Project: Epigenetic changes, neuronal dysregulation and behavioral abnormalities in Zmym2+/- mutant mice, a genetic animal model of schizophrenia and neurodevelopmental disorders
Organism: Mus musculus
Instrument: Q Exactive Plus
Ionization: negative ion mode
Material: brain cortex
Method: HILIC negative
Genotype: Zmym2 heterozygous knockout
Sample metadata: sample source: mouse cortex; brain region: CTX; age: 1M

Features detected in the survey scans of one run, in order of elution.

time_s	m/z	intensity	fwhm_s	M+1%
106	89.024	1.2e6	2	-
106	266.090	2.7e5	14	-
106	122.976	1.7e5	11	-
106	137.036	1.4e5	16	-
107	75.009	2.1e5	2	-
107	307.062	2.0e5	16	-
107	96.045	1.5e5	1	-
107	381.007	3.0e5	16	-
107	100.040	2.1e5	12	-
107	133.051	1.5e5	11	-
107	134.047	1.3e6	34	-
107	101.024	1.2e6	2	-
107	123.012	3.0e5	18	-
107	82.030	1.3e6	2	-
107	97.988	7.9e5	2	-
107	122.025	5.6e5	1	-
107	143.046	2.6e5	18	-
107	202.061	1.9e5	12	-
107	193.018	1.3e5	1	-
108	223.102	1.9e5	17	-
108	243.042	1.5e5	10	-
108	76.970	1.2e6	2	-
108	117.019	3.6e5	16	-
108	583.383	2.2e5	20	-
108	347.048	2.6e5	12	-
109	83.014	2.2e5	16	-
109	96.046	1.5e5	3	-
109	488.136	2.0e5	9	31
109	132.030	1.9e5	13	-
109	138.056	2.9e5	15	-
109	75.009	1.9e5	14	-
109	122.025	6.5e5	3	-
109	100.040	2.1e5	8	-
110	487.132	1.0e6	10	-
110	182.046	6.7e5	14	-
110	242.694	4.3e5	15	12
110	124.041	4.2e5	11	-
110	94.030	2.2e5	9	-
110	122.976	1.9e5	9	-
110	120.046	1.5e5	13	-
